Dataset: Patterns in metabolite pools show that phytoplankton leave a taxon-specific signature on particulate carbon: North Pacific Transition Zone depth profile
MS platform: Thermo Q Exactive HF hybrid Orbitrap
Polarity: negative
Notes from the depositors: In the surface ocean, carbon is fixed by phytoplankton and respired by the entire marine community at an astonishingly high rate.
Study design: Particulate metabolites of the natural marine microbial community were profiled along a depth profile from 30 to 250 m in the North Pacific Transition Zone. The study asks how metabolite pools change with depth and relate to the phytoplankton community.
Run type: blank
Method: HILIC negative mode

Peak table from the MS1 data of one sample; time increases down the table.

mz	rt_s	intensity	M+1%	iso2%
130.992	646	2.0e4	-	-
334.476	646	1.8e4	-	-
628.990	646	1.8e4	-	-
203.056	647	4.0e5	10	-
176.952	647	1.2e5	-	-
160.061	647	8.6e4	-	-
233.950	647	5.1e4	-	-
552.660	647	4.6e4	-	-
802.005	647	4.0e4	-	-
651.497	647	3.9e4	-	-
328.983	647	3.2e4	-	-
444.657	647	3.0e4	-	-
624.495	647	1.9e4	-	-
429.652	647	1.8e4	-	-
171.029	647	1.7e4	-	-
460.993	648	4.4e5	-	-
299.986	648	3.8e5	-	-
597.496	648	2.5e5	-	-
382.487	648	2.4e5	-	-
517.991	648	2.2e5	-	-
595.499	648	1.8e5	-	-
437.487	648	1.7e5	-	-
410.985	648	1.7e5	-	-
332.479	648	1.6e5	-	-
625.994	648	1.5e5	59	30
352.990	648	1.2e5	-	-
695.334	648	1.1e5	-	-
568.997	648	1.1e5	-	-
693.337	648	1.0e5	-	-
405.993	648	7.0e4	-	-
756.505	648	6.9e4	-	-
541.497	648	6.8e4	-	-
567.998	648	6.7e4	-	-
439.484	648	5.8e4	-	-
784.339	648	5.8e4	-	-
360.978	648	5.6e4	-	-
676.003	648	4.6e4	71	-
551.994	648	4.5e4	-	-
781.011	648	4.3e4	-	-
486.496	648	4.2e4	-	-
194.976	648	4.0e4	-	-
330.981	648	3.8e4	-	-
701.505	648	3.8e4	-	-
642.997	648	3.6e4	-	-
521.984	648	3.5e4	-	-
766.005	648	3.2e4	-	-
426.323	648	3.1e4	-	-
606.330	648	3.0e4	-	-
606.995	648	3.0e4	-	-
428.986	648	2.8e4	-	-
589.326	648	2.7e4	-	-
446.654	648	2.6e4	-	-
706.498	648	2.5e4	-	-
592.502	648	2.5e4	-	-
597.996	648	2.4e4	-	-
535.660	648	1.7e4	-	-
358.481	648	1.7e4	-	-
470.979	648	1.5e4	-	-
643.661	648	1.5e4	-	-
331.481	649	4.0e5	-	-
80.974	649	3.7e5	-	-
409.987	649	3.7e5	-	-
357.982	649	3.3e5	-	-
91.966	649	3.0e5	-	-
463.989	649	2.7e5	-	-
515.993	649	2.6e5	-	-
623.997	649	2.5e5	-	-
407.990	649	2.5e5	-	-
489.492	649	2.4e5	-	-
252.974	649	2.0e5	-	-
411.984	649	1.9e5	-	-
624.996	649	1.8e5	-	-
838.007	649	1.8e5	60	62
488.493	649	1.7e5	-	-
622.000	649	1.5e5	-	-
516.992	649	1.4e5	-	-
836.010	649	1.4e5	-	-
487.495	649	1.2e5	-	-
458.996	649	1.1e5	-	-
513.996	649	1.1e5	-	-
492.487	649	1.1e5	-	-
599.493	649	1.1e5	-	-
514.994	649	1.1e5	-	-
569.995	649	1.1e5	-	-
544.492	649	1.1e5	-	-
836.676	649	1.0e5	114	-
438.486	649	1.0e5	-	-
783.008	649	9.7e4	74	93
542.495	649	9.7e4	-	-
385.482	649	9.5e4	37	-
543.493	649	9.3e4	-	-
621.001	649	8.7e4	-	-
275.482	649	8.0e4	-	-
697.331	649	7.1e4	-	-
174.045	649	6.9e4	-	-
703.503	649	6.6e4	-	-
459.995	649	6.5e4	-	-
468.981	649	5.6e4	-	-
540.498	649	4.8e4	-	-
426.989	649	4.7e4	-	-
277.478	649	4.6e4	-	-
501.654	649	4.6e4	-	-
274.483	649	4.3e4	-	-
176.042	649	4.3e4	-	-
801.341	649	4.2e4	-	-
254.971	649	3.7e4	-	-
587.997	649	3.7e4	-	-
766.670	649	3.6e4	-	-
819.009	649	3.5e4	-	-
605.663	649	3.3e4	-	-
834.679	649	3.3e4	160	-
129.940	649	3.2e4	-	-
518.656	649	3.2e4	-	-
728.007	649	3.1e4	-	-
783.673	649	3.0e4	-	-
768.667	649	2.7e4	-	-
198.970	649	2.7e4	-	-
781.675	649	2.5e4	189	-
464.488	649	2.4e4	-	-
554.657	649	2.4e4	-	-
586.665	649	2.1e4	-	-
379.491	649	2.1e4	-	-
127.942	650	2.5e5	-	-
110.916	650	1.7e5	-	-
178.949	650	1.6e5	-	-
497.660	650	7.9e4	-	-
413.981	650	6.7e4	-	-
359.979	650	6.3e4	-	-
496.994	650	6.2e4	-	-
333.478	650	6.0e4	-	-
785.670	650	3.6e4	-	-
201.967	650	3.1e4	-	-
820.339	650	2.4e4	-	-
247.981	650	2.3e4	-	-
355.486	650	2.1e4	-	-
327.486	651	3.2e5	-	-
383.485	651	2.1e5	-	-
596.497	651	1.9e5	-	-
353.988	651	1.9e5	-	-
384.484	651	1.8e5	-	-
146.966	651	1.3e5	-	-
498.326	651	1.3e5	-	-
498.991	651	1.2e5	-	-
276.480	651	8.5e4	-	-
838.673	651	7.5e4	142	-
730.004	651	7.1e4	-	-
593.501	651	6.1e4	-	-
620.003	651	5.8e4	-	-
304.978	651	5.8e4	-	-
658.002	651	5.5e4	-	-
516.659	651	4.9e4	-	-
229.956	651	4.7e4	-	-
481.323	651	4.4e4	-	-
329.982	651	4.2e4	-	-
500.988	651	4.1e4	-	-
702.504	651	4.0e4	-	-
697.996	651	3.8e4	-	-
356.484	651	3.4e4	-	-
768.002	651	3.3e4	-	-
678.333	651	2.8e4	-	-
764.006	651	2.7e4	-	-
496.329	651	2.4e4	-	-
596.996	651	2.3e4	-	-
604.997	651	2.1e4	-	-
199.970	652	3.9e5	-	-
305.977	652	2.8e5	-	-
358.981	652	2.6e5	-	-
461.992	652	2.5e5	-	-
490.491	652	2.3e5	-	-
408.988	652	2.0e5	-	-
436.488	652	1.9e5	-	-
622.999	652	1.9e5	-	-
381.488	652	1.8e5	-	-
491.489	652	1.8e5	-	-
435.490	652	1.7e5	-	-
598.494	652	1.6e5	-	-
694.668	652	1.5e5	-	-
499.658	652	1.3e5	-	-
302.981	652	1.3e5	-	-
694.003	652	1.2e5	24	102
434.491	652	1.1e5	-	-
570.994	652	1.1e5	-	-
326.488	652	9.0e4	-	-
519.988	652	8.8e4	35	-
180.946	652	8.4e4	-	-
696.665	652	8.3e4	-	-
677.000	652	8.0e4	-	-
835.345	652	7.9e4	-	-
380.490	652	6.9e4	-	-
545.491	652	6.7e4	55	-
839.339	652	6.6e4	-	-
231.953	652	6.6e4	-	-
518.990	652	6.5e4	-	-
300.984	652	6.0e4	-	-
692.671	652	5.8e4	-	-
659.999	652	5.6e4	-	-
658.667	652	5.6e4	-	-
493.486	652	5.1e4	48	-
787.001	652	5.0e4	-	-
412.982	652	4.9e4	-	-
